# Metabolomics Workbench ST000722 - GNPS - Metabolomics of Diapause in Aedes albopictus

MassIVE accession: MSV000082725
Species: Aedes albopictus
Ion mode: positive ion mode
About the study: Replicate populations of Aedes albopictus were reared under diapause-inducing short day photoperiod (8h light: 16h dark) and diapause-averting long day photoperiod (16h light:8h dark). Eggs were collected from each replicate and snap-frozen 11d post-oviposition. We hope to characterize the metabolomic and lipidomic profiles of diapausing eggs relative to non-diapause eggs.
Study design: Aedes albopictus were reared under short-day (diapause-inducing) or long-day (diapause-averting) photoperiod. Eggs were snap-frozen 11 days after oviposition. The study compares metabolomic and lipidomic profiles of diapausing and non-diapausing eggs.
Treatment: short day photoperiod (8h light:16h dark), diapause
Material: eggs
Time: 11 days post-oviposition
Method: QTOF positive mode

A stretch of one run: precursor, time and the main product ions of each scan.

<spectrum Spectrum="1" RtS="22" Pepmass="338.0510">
<mass>71.0377 73.0358 88.0639 90.0604 105.0899 124.0393 141.0668 147.0686 165.0753 177.0422 179.0395 196.0678 230.0485 232.0426 283.0506 285.0464 303.2173 321.2255 338.0502</mass>
<i>19 4 23 6 5 5 6 5 5 100 100 7 7 12 8 20 10 13 7</i>
</spectrum>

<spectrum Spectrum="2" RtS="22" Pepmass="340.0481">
<mass>71.0366 73.0351 88.0633 90.0607 131.0723 151.1081 159.1162 177.0428 179.0399 181.0367 207.1750 208.1327 219.1149 232.0409 234.0385 285.0480 287.0433 287.1109 306.0311 323.1371 323.1736 323.2069</mass>
<i>14 6 17 7 8 5 5 34 100 36 6 7 6 8 12 16 20 6 10 18 6 10</i>
</spectrum>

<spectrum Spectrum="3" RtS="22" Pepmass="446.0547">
<mass>172.1079 177.0452 179.0381 181.0384 196.0660 219.1261 232.0388 234.0376 265.1188 266.1079 283.0440 285.0423 285.0537 287.0397 292.1576 338.0474 340.0442 393.0533 411.1921 429.2307 431.1292 437.2827</mass>
<i>16 52 82 46 16 22 30 19 67 16 19 52 19 59 100 52 69 31 26 56 18 27</i>
</spectrum>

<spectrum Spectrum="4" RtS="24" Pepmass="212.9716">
<mass>112.8942 114.8925 212.9715</mass>
<i>16 100 21</i>
</spectrum>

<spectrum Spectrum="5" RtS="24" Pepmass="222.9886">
<mass>93.0360 121.0262 136.9421 138.9337 140.9353 149.0225 204.9746 222.9873</mass>
<i>1 1 2 2 13 25 2 100</i>
</spectrum>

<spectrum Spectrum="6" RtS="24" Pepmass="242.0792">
<mass>105.0687 112.8960 114.8922 120.9240 120.9299 121.9257 121.9748 147.1235 149.0178 150.9356 150.9434 160.1316 165.0818 165.9649 167.9618 177.9651 183.0029 188.8268 207.0931 225.1238 242.0791</mass>
<i>5 36 52 10 8 14 6 6 6 4 6 4 4 49 17 100 32 9 7 13 78</i>
</spectrum>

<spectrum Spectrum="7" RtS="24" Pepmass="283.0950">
<mass>112.8932 114.8912 116.8888 138.9393 145.1027 207.0184 208.9693 209.0179 209.0576 222.9669 222.9777 222.9917 223.1344 224.9867 265.1728 283.0942</mass>
<i>1 2 2 1 3 3 5 1 2 2 5 4 3 5 1 100</i>
</spectrum>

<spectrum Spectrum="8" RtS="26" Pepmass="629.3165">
<mass>136.9391 138.9377 234.9168 235.9202 236.9142 237.9174 332.8926 333.8961 334.8931 335.8979 430.8702 432.8686 433.8748 528.8501 529.8527 530.8454 531.8495 629.3137</mass>
<i>34 13 69 7 51 5 74 9 83 13 11 30 10 16 5 82 28 100</i>
</spectrum>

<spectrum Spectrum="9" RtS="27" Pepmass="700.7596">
<mass>112.8956 136.9393 210.8712 234.9171 308.8505 332.8948 406.8287 504.8041 528.8447 602.7825 602.9236 700.7580</mass>
<i>6 9 12 23 65 28 21 69 4 100 4 45</i>
</spectrum>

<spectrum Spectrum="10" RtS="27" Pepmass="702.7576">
<mass>112.8953 136.9401 210.8703 212.8726 234.9176 236.9136 308.8491 310.8482 310.9467 332.8939 334.8923 406.8322 408.8242 408.9273 504.8100 506.8033 544.7440 602.7811 604.7737 604.8832 642.7152 702.7520</mass>
<i>4 9 5 5 22 6 20 46 6 24 11 6 16 7 10 57 4 10 100 9 4 50</i>
</spectrum>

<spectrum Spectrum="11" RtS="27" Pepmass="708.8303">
<mass>136.9394 218.9429 234.9173 316.9208 332.8946 414.8992 430.8694 512.8773 528.8466 610.8525 626.8250 708.8328</mass>
<i>21 14 51 55 66 46 7 78 14 100 4 79</i>
</spectrum>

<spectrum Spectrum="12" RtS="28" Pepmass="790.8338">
<mass>136.9396 218.9417 234.9158 300.9457 316.9195 332.8943 398.9268 398.9865 414.9001 436.9456 496.9023 512.8759 528.8458 594.8778 605.5544 610.8474 626.8381 632.8958 692.8606 730.8077 730.8905 790.8342</mass>
<i>8 10 25 4 44 32 9 5 29 9 43 41 4 58 4 41 5 4 29 6 5 100</i>
</spectrum>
